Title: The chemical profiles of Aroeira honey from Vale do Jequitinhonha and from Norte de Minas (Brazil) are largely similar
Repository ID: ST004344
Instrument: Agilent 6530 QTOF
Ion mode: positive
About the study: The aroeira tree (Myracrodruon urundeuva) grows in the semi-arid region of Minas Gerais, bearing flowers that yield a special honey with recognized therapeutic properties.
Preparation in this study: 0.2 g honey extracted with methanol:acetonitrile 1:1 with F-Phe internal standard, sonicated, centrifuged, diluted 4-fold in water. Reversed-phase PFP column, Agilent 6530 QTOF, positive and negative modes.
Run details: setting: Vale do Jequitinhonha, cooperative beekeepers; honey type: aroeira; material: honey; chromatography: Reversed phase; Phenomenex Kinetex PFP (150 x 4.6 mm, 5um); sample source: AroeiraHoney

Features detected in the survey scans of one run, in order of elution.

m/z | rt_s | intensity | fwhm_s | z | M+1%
135.044 | 596 | 4.1e3 | 6 | - | -
297.094 | 596 | 1.8e3 | 3 | - | -
167.107 | 596 | 1.8e3 | 4 | - | -
145.101 | 596 | 1.7e3 | 7 | - | -
247.067 | 596 | 1.1e3 | 4 | - | -
119.086 | 596 | 1.0e3 | 14 | - | -
192.109 | 596 | 9.9e2 | 3 | - | -
227.127 | 597 | 1.5e3 | 5 | - | -
183.101 | 597 | 1.4e3 | 9 | - | -
465.197 | 597 | 1.3e3 | 5 | - | -
215.126 | 597 | 1.3e3 | 14 | - | -
170.115 | 597 | 1.1e3 | 5 | - | -
382.149 | 597 | 1.0e3 | 17 | - | -
304.176 | 597 | 2.8e3 | 5 | - | -
114.093 | 597 | 1.4e3 | 14 | - | -
465.193 | 597 | 1.3e3 | 5 | - | -
352.212 | 598 | 4.0e3 | 5 | 1 | 21
142.123 | 598 | 2.4e3 | 5 | - | -
127.073 | 598 | 1.3e3 | 26 | - | -
267.114 | 598 | 1.3e3 | 4 | - | -
217.103 | 598 | 1.2e3 | 4 | - | -
125.096 | 598 | 1.2e3 | 7 | - | -
518.162 | 598 | 1.0e3 | 9 | - | -
279.162 | 598 | 1.3e3 | 6 | - | -
233.135 | 598 | 1.0e3 | 11 | - | -
216.979 | 598 | 1.0e3 | 4 | - | -
132.081 | 598 | 9.9e2 | 7 | - | -
360.105 | 599 | 3.5e3 | 4 | - | -
259.152 | 599 | 1.4e3 | 5 | - | -
281.050 | 599 | 9.9e2 | 9 | - | -
186.149 | 599 | 1.6e3 | 10 | - | -
391.158 | 599 | 1.4e3 | 4 | - | -
368.208 | 599 | 9.6e2 | 4 | - | -
132.101 | 600 | 9.6e2 | 13 | - | -
109.101 | 600 | 3.6e3 | 6 | - | -
384.154 | 600 | 2.1e3 | 4 | 1 | 33
226.143 | 600 | 1.8e3 | 10 | - | -
159.068 | 600 | 1.1e3 | 3 | - | -
118.066 | 600 | 9.6e2 | 12 | - | -
309.123 | 601 | 3.6e3 | 4 | 1 | 34
445.797 | 601 | 2.2e3 | 62 | 1 | 48
116.931 | 601 | 1.6e3 | 44 | - | -
194.116 | 601 | 1.4e3 | 16 | - | -
158.098 | 601 | 1.2e3 | 7 | - | -
309.125 | 601 | 3.5e3 | 4 | - | -
308.146 | 601 | 2.0e3 | 4 | - | -
367.067 | 601 | 1.8e3 | 8 | - | -
384.157 | 601 | 1.8e3 | 4 | 1 | 39
303.142 | 601 | 1.2e3 | 11 | - | -
133.098 | 601 | 1.1e3 | 5 | - | -
399.155 | 602 | 1.5e3 | 6 | - | -
146.060 | 602 | 2.1e3 | 12 | - | -
393.106 | 602 | 1.9e3 | 4 | - | -
201.125 | 602 | 1.5e3 | 5 | - | -
265.024 | 602 | 1.3e3 | 18 | - | -
347.120 | 603 | 2.3e3 | 15 | - | -
315.153 | 603 | 1.5e3 | 11 | - | -
393.109 | 603 | 1.5e3 | 5 | - | -
373.036 | 603 | 1.3e3 | 6 | - | -
308.142 | 603 | 2.0e3 | 5 | - | -
109.074 | 603 | 1.3e3 | 9 | - | -
353.154 | 603 | 1.1e3 | 4 | - | -
221.118 | 603 | 9.7e2 | 11 | - | -
155.035 | 604 | 2.1e3 | 5 | - | -
112.956 | 604 | 1.4e3 | 29 | - | -
211.094 | 604 | 1.4e3 | 4 | - | -
105.034 | 604 | 1.3e3 | 9 | - | -
144.102 | 604 | 1.1e3 | 6 | - | -
305.156 | 604 | 1.3e3 | 11 | - | -
151.076 | 604 | 1.3e3 | 5 | - | -
151.113 | 604 | 1.2e3 | 7 | - | -
111.092 | 604 | 1.0e3 | 2 | - | -
209.115 | 605 | 3.5e3 | 6 | - | -
363.200 | 605 | 2.6e3 | 4 | - | -
333.151 | 605 | 2.1e3 | 14 | - | -
127.039 | 605 | 1.7e3 | 7 | - | -
259.154 | 605 | 1.2e3 | 3 | - | -
120.906 | 605 | 1.1e3 | 7 | - | -
120.044 | 605 | 1.0e3 | 6 | - | -
312.117 | 605 | 9.7e2 | 3 | - | -
367.129 | 605 | 3.2e3 | 4 | - | -
245.078 | 605 | 1.5e3 | 11 | - | -
367.077 | 606 | 2.9e3 | 7 | - | -
255.110 | 606 | 2.5e3 | 5 | - | -
341.206 | 606 | 1.2e3 | 7 | - | -
132.044 | 606 | 4.0e3 | 5 | - | -
158.060 | 606 | 3.5e3 | 5 | 1 | 17
110.975 | 606 | 2.7e3 | 67 | - | -
348.107 | 606 | 2.5e3 | 33 | - | -
136.075 | 606 | 2.4e3 | 5 | - | -
189.045 | 606 | 1.7e3 | 4 | - | -
308.112 | 606 | 1.7e3 | 18 | - | -
160.075 | 606 | 1.5e3 | 7 | - | -
134.893 | 606 | 1.1e3 | 6 | - | -
148.076 | 607 | 3.1e3 | 6 | - | -
423.088 | 607 | 3.1e3 | 4 | 1 | 34
150.091 | 607 | 3.0e3 | 3 | - | -
162.092 | 607 | 2.7e3 | 4 | - | -
133.065 | 607 | 2.4e3 | 5 | - | -
231.077 | 607 | 2.4e3 | 5 | - | -
176.070 | 607 | 2.2e3 | 5 | - | -
377.087 | 607 | 2.0e3 | 5 | - | -
413.064 | 607 | 1.8e3 | 4 | - | -
343.130 | 607 | 1.7e3 | 5 | - | -
135.081 | 607 | 1.4e3 | 5 | - | -
184.008 | 607 | 1.0e3 | 2 | - | -
262.108 | 607 | 1.1e3 | 19 | - | -
157.075 | 607 | 1.0e3 | 6 | - | -
311.114 | 608 | 3.4e3 | 7 | - | -
300.122 | 608 | 2.7e3 | 4 | - | -
333.187 | 608 | 2.4e3 | 11 | 1 | 28
254.117 | 608 | 1.3e3 | 5 | - | -
211.089 | 608 | 1.2e3 | 6 | - | -
314.130 | 608 | 2.5e3 | 4 | - | -
476.307 | 608 | 2.2e3 | 4 | - | -
393.297 | 608 | 1.2e3 | 25 | - | -
170.996 | 608 | 1.2e3 | 26 | - | -
347.120 | 609 | 2.2e3 | 4 | - | -
459.279 | 609 | 2.0e3 | 4 | - | -
103.055 | 609 | 2.0e3 | 4 | - | -
425.172 | 609 | 1.4e3 | 6 | - | -
273.093 | 609 | 1.2e3 | 6 | - | -
215.127 | 609 | 1.1e3 | 6 | - | -
238.045 | 609 | 9.8e2 | 2 | - | -
167.064 | 609 | 1.1e3 | 10 | - | -
159.083 | 609 | 1.0e3 | 4 | - | -
315.151 | 610 | 1.6e3 | 5 | - | -
307.109 | 610 | 1.2e3 | 4 | - | -
262.111 | 610 | 1.1e3 | 4 | - | -
122.968 | 610 | 1.1e3 | 5 | - | -
169.079 | 610 | 1.0e3 | 10 | - | -
105.034 | 610 | 1.4e3 | 13 | - | -
261.042 | 610 | 1.0e3 | 4 | - | -
381.145 | 611 | 3.9e3 | 103 | - | -
227.109 | 611 | 2.7e3 | 10 | - | -
180.101 | 611 | 1.6e3 | 3 | - | -
200.107 | 611 | 1.5e3 | 5 | - | -
136.112 | 611 | 1.5e3 | 12 | - | -
372.172 | 611 | 2.3e3 | 7 | - | -
134.060 | 611 | 2.0e3 | 4 | - | -
125.096 | 611 | 1.3e3 | 7 | - | -
211.029 | 611 | 1.2e3 | 4 | - | -
409.184 | 611 | 1.1e3 | 4 | - | -
213.072 | 611 | 9.8e2 | 5 | - | -
353.149 | 612 | 2.0e3 | 10 | - | -
151.113 | 612 | 1.6e3 | 4 | - | -
414.168 | 612 | 1.3e3 | 2 | - | -
303.147 | 612 | 1.1e3 | 7 | - | -
283.112 | 612 | 1.1e3 | 5 | - | -
171.091 | 612 | 1.0e3 | 3 | - | -
179.068 | 612 | 1.3e3 | 4 | - | -
137.060 | 612 | 1.2e3 | 22 | - | -
495.241 | 613 | 1.8e3 | 4 | - | -
249.147 | 613 | 1.7e3 | 5 | - | -
209.153 | 613 | 2.3e3 | 4 | - | -
261.126 | 613 | 1.8e3 | 19 | - | -
150.126 | 613 | 1.4e3 | 14 | - | -
265.022 | 613 | 1.1e3 | 5 | - | -
307.144 | 613 | 9.9e2 | 3 | - | -
420.155 | 614 | 2.9e3 | 4 | 1 | 37
181.084 | 614 | 2.4e3 | 4 | - | -
297.098 | 614 | 1.6e3 | 5 | - | -
241.099 | 614 | 1.4e3 | 3 | - | -
262.107 | 614 | 1.3e3 | 10 | - | -
303.143 | 614 | 1.2e3 | 8 | - | -
119.088 | 614 | 1.2e3 | 7 | - | -
414.269 | 614 | 1.0e3 | 23 | - | -
179.071 | 614 | 9.7e2 | 4 | - | -
269.129 | 615 | 2.7e3 | 3 | 1 | 26
293.126 | 615 | 1.4e3 | 6 | - | -
273.101 | 615 | 4.1e3 | 4 | 1 | 26
195.157 | 615 | 1.7e3 | 5 | - | -
223.098 | 615 | 1.1e3 | 12 | - | -
111.088 | 615 | 1.0e3 | 3 | - | -
135.117 | 616 | 2.8e3 | 6 | - | -
123.116 | 616 | 2.2e3 | 6 | - | -
109.101 | 616 | 2.0e3 | 6 | - | -
171.137 | 616 | 1.1e3 | 4 | - | -
197.070 | 616 | 1.1e3 | 5 | - | -
128.144 | 616 | 1.1e3 | 12 | - | -
137.964 | 616 | 1.1e3 | 16 | - | -
324.124 | 616 | 4.1e3 | 4 | 1 | 30
158.060 | 616 | 3.0e3 | 7 | - | -
141.127 | 616 | 3.0e3 | 5 | - | -
308.112 | 616 | 1.8e3 | 11 | - | -
323.138 | 616 | 1.3e3 | 3 | - | -
201.123 | 616 | 1.3e3 | 22 | - | -
133.064 | 616 | 1.3e3 | 5 | - | -
197.074 | 616 | 1.2e3 | 6 | - | -
509.221 | 616 | 1.1e3 | 5 | - | -
132.102 | 616 | 1.0e3 | 11 | - | -
135.045 | 617 | 4.1e3 | 9 | - | -
189.128 | 617 | 3.1e3 | 5 | - | -
382.148 | 617 | 1.3e3 | 11 | - | -
109.067 | 617 | 1.3e3 | 5 | - | -
119.086 | 617 | 2.8e3 | 5 | - | -
165.127 | 618 | 2.6e3 | 4 | - | -
309.105 | 618 | 2.3e3 | 3 | - | -
161.131 | 618 | 2.2e3 | 5 | - | -
297.095 | 618 | 2.0e3 | 7 | - | -
439.186 | 618 | 1.7e3 | 3 | 1 | 43
225.112 | 618 | 1.5e3 | 3 | - | -
335.102 | 618 | 1.9e3 | 26 | - | -
315.157 | 618 | 1.8e3 | 10 | - | -
289.126 | 618 | 1.2e3 | 12 | - | -
167.107 | 618 | 1.1e3 | 6 | - | -
216.981 | 618 | 1.0e3 | 3 | - | -
399.221 | 618 | 1.0e3 | 4 | - | -
111.044 | 618 | 9.7e2 | 16 | - | -
416.249 | 619 | 1.6e3 | 3 | - | -
388.134 | 619 | 1.5e3 | 7 | - | -
300.216 | 619 | 1.4e3 | 3 | - | -
245.078 | 619 | 1.2e3 | 4 | - | -
363.114 | 619 | 1.2e3 | 11 | - | -
116.931 | 619 | 1.2e3 | 14 | - | -
311.141 | 619 | 1.1e3 | 12 | - | -
475.209 | 619 | 1.0e3 | 3 | - | -
126.948 | 619 | 9.7e2 | 16 | - | -
234.151 | 619 | 1.4e3 | 5 | - | -
111.011 | 619 | 9.7e2 | 9 | - | -
288.124 | 620 | 3.5e3 | 4 | - | -
477.823 | 620 | 1.2e3 | 30 | - | -
207.099 | 620 | 1.0e3 | 5 | - | -
367.130 | 620 | 2.0e3 | 5 | - | -
270.114 | 620 | 1.8e3 | 5 | - | -
258.113 | 620 | 1.4e3 | 4 | - | -
138.964 | 620 | 1.0e3 | 19 | - | -
152.983 | 620 | 1.0e3 | 4 | - | -
179.068 | 620 | 9.7e2 | 7 | - | -
196.094 | 621 | 1.2e3 | 6 | - | -
279.160 | 621 | 1.3e3 | 28 | - | -
217.107 | 621 | 1.1e3 | 8 | - | -
317.121 | 622 | 2.0e3 | 9 | - | -
138.100 | 622 | 1.2e3 | 3 | - | -
105.035 | 623 | 1.4e3 | 8 | - | -
150.128 | 623 | 1.4e3 | 8 | - | -
455.182 | 623 | 1.2e3 | 9 | - | -
269.134 | 623 | 1.1e3 | 9 | - | -
122.136 | 623 | 1.0e3 | 3 | - | -
283.110 | 623 | 2.7e3 | 5 | - | -
365.109 | 623 | 1.6e3 | 7 | - | -
147.117 | 624 | 1.5e3 | 9 | - | -
309.109 | 624 | 1.5e3 | 3 | - | -
121.100 | 624 | 2.2e3 | 6 | - | -
109.076 | 624 | 1.6e3 | 11 | - | -
161.132 | 624 | 1.5e3 | 3 | - | -
112.956 | 624 | 1.4e3 | 27 | - | -
305.158 | 624 | 1.2e3 | 4 | - | -
120.081 | 625 | 3.2e3 | 6 | - | -
144.103 | 625 | 1.0e3 | 6 | - | -
207.100 | 625 | 2.7e3 | 5 | - | -
165.127 | 625 | 2.5e3 | 5 | - | -
333.153 | 625 | 2.3e3 | 6 | 1 | 35
351.170 | 626 | 3.4e3 | 8 | - | -
185.072 | 626 | 2.4e3 | 4 | - | -
520.335 | 626 | 1.8e3 | 4 | - | -
371.157 | 626 | 1.6e3 | 10 | - | -
503.306 | 626 | 1.3e3 | 5 | - | -
229.016 | 626 | 1.7e3 | 7 | - | -
139.006 | 626 | 1.5e3 | 3 | - | -
195.033 | 627 | 2.4e3 | 8 | - | -
315.155 | 627 | 2.0e3 | 9 | - | -
111.088 | 627 | 1.2e3 | 4 | - | -
264.103 | 627 | 1.1e3 | 3 | - | -
309.125 | 627 | 1.1e3 | 14 | - | -
200.061 | 627 | 2.0e3 | 6 | - | -
263.128 | 627 | 2.0e3 | 4 | - | -
312.164 | 627 | 1.8e3 | 7 | - | -
343.173 | 627 | 1.3e3 | 4 | - | -
235.026 | 627 | 1.1e3 | 7 | - | -
353.117 | 627 | 1.1e3 | 4 | - | -
377.123 | 627 | 1.1e3 | 5 | - | -
407.223 | 627 | 1.1e3 | 3 | - | -
225.146 | 627 | 1.0e3 | 4 | - | -
369.068 | 627 | 9.9e2 | 4 | - | -
328.141 | 627 | 9.7e2 | 8 | - | -
123.117 | 628 | 4.2e3 | 5 | - | -
135.044 | 628 | 2.3e3 | 6 | - | -
293.100 | 628 | 1.9e3 | 5 | - | -
219.061 | 628 | 1.9e3 | 8 | - | -
138.090 | 628 | 1.7e3 | 8 | - | -
139.076 | 628 | 1.2e3 | 8 | - | -
308.089 | 628 | 1.1e3 | 8 | - | -
189.127 | 628 | 3.4e3 | 8 | - | -
393.107 | 628 | 1.8e3 | 7 | 1 | 30
211.005 | 628 | 1.5e3 | 5 | - | -
245.078 | 628 | 1.5e3 | 5 | - | -
503.202 | 628 | 1.1e3 | 3 | - | -
387.131 | 628 | 1.1e3 | 6 | - | -
124.991 | 629 | 1.5e3 | 7 | - | -
111.080 | 629 | 1.1e3 | 10 | - | -
234.151 | 629 | 1.0e3 | 5 | - | -
200.060 | 629 | 2.1e3 | 12 | - | -
287.111 | 629 | 1.7e3 | 15 | - | -
539.265 | 629 | 1.3e3 | 4 | - | -
152.903 | 629 | 1.2e3 | 19 | - | -
145.101 | 629 | 1.1e3 | 8 | - | -
170.996 | 629 | 1.1e3 | 10 | - | -
104.051 | 629 | 9.9e2 | 3 | - | -
306.182 | 630 | 1.1e3 | 3 | - | -
265.026 | 630 | 1.0e3 | 10 | - | -
347.121 | 630 | 2.4e3 | 17 | - | -
209.154 | 630 | 2.4e3 | 5 | - | -
459.192 | 630 | 1.7e3 | 3 | - | -
201.123 | 630 | 1.4e3 | 19 | - | -
109.072 | 630 | 1.3e3 | 8 | - | -
449.797 | 630 | 9.9e2 | 3 | - | -
374.198 | 631 | 2.3e3 | 4 | - | -
249.145 | 631 | 1.7e3 | 5 | - | -
234.148 | 631 | 1.2e3 | 12 | - | -
151.112 | 631 | 1.2e3 | 4 | - | -
329.174 | 632 | 1.7e3 | 6 | - | -
122.131 | 632 | 1.0e3 | 6 | - | -
197.050 | 632 | 3.2e3 | 7 | - | -
355.130 | 632 | 2.1e3 | 5 | 1 | 36
153.093 | 632 | 9.9e2 | 3 | - | -
199.064 | 633 | 2.2e3 | 6 | - | -
109.078 | 633 | 1.4e3 | 5 | - | -
323.144 | 633 | 1.3e3 | 4 | - | -
241.140 | 633 | 1.2e3 | 7 | - | -
223.064 | 633 | 1.1e3 | 19 | - | -
128.144 | 633 | 1.0e3 | 40 | - | -
303.176 | 633 | 1.9e3 | 12 | 1 | 31
311.103 | 633 | 1.8e3 | 4 | - | -
311.137 | 634 | 1.3e3 | 5 | - | -
477.203 | 635 | 3.4e3 | 5 | 1 | 42
217.107 | 635 | 2.2e3 | 8 | - | -
110.069 | 635 | 1.3e3 | 6 | - | -
318.160 | 635 | 1.0e3 | 8 | - | -
427.151 | 635 | 9.7e2 | 5 | - | -
173.081 | 635 | 3.3e3 | 8 | - | -
261.127 | 635 | 1.7e3 | 7 | - | -
388.130 | 636 | 1.4e3 | 15 | - | -
245.079 | 636 | 1.3e3 | 11 | - | -
281.095 | 636 | 2.1e3 | 5 | - | -
301.191 | 636 | 1.6e3 | 3 | - | -
127.074 | 636 | 1.3e3 | 29 | - | -
339.135 | 637 | 3.7e3 | 5 | - | -
133.101 | 637 | 1.9e3 | 12 | - | -
273.184 | 637 | 1.0e3 | 6 | - | -
307.110 | 637 | 9.9e2 | 5 | - | -
162.112 | 637 | 9.6e2 | 9 | - | -
111.044 | 637 | 1.3e3 | 11 | - | -
165.127 | 637 | 1.3e3 | 6 | - | -
371.167 | 637 | 1.2e3 | 4 | - | -
150.093 | 637 | 1.1e3 | 6 | - | -
194.118 | 637 | 1.1e3 | 13 | - | -
165.055 | 638 | 2.2e3 | 7 | - | -
363.116 | 638 | 1.5e3 | 11 | - | -
189.052 | 638 | 1.4e3 | 6 | - | -
167.069 | 638 | 1.4e3 | 5 | - | -
268.064 | 638 | 1.0e3 | 12 | - | -
251.023 | 638 | 4.5e3 | 4 | - | -
165.090 | 638 | 1.1e3 | 3 | - | -
460.275 | 638 | 1.1e3 | 5 | - | -
240.994 | 638 | 1.0e3 | 3 | - | -
153.093 | 638 | 9.8e2 | 3 | - | -
356.178 | 639 | 1.6e3 | 11 | - | -
104.107 | 639 | 1.0e3 | 31 | - | -
179.143 | 639 | 2.8e3 | 29 | - | -
517.225 | 639 | 2.4e3 | 4 | - | -
317.121 | 639 | 1.3e3 | 4 | - | -
373.182 | 639 | 1.2e3 | 5 | - | -
345.152 | 639 | 9.9e2 | 4 | - | -
371.131 | 640 | 1.6e3 | 4 | - | -
306.180 | 640 | 1.0e3 | 4 | - | -
943.993 | 640 | 9.6e2 | 27 | - | -
201.122 | 640 | 1.4e3 | 5 | - | -
213.070 | 640 | 1.2e3 | 5 | - | -
261.048 | 640 | 1.1e3 | 7 | - | -
348.127 | 640 | 1.0e3 | 15 | - | -
210.122 | 641 | 1.7e3 | 7 | - | -
361.141 | 641 | 1.1e3 | 4 | - | -
271.087 | 642 | 1.5e3 | 4 | - | -
382.145 | 642 | 1.1e3 | 11 | - | -
345.157 | 642 | 1.0e3 | 6 | - | -
369.150 | 642 | 2.6e3 | 7 | - | -
107.050 | 642 | 1.4e3 | 5 | - | -
414.271 | 642 | 1.2e3 | 10 | - | -
281.036 | 643 | 4.1e3 | 5 | - | -
151.074 | 643 | 3.5e3 | 6 | - | -
135.080 | 643 | 2.3e3 | 6 | - | -
367.065 | 643 | 2.0e3 | 29 | - | -
261.124 | 643 | 1.8e3 | 6 | - | -
123.081 | 643 | 1.8e3 | 4 | - | -
564.362 | 643 | 1.3e3 | 4 | - | -
108.057 | 643 | 1.3e3 | 4 | - | -
303.142 | 643 | 1.1e3 | 5 | - | -
279.164 | 643 | 1.1e3 | 5 | - | -
409.120 | 643 | 1.1e3 | 3 | - | -
143.062 | 643 | 1.1e3 | 21 | - | -
109.066 | 643 | 3.6e3 | 9 | - | -
105.070 | 643 | 3.0e3 | 12 | - | -
265.056 | 643 | 2.8e3 | 5 | - | -
161.061 | 643 | 2.8e3 | 6 | - | -
151.076 | 643 | 2.7e3 | 6 | - | -
329.171 | 643 | 2.3e3 | 81 | - | -
220.097 | 643 | 2.1e3 | 5 | - | -
119.049 | 643 | 2.1e3 | 5 | - | -
118.041 | 643 | 2.1e3 | 3 | - | -
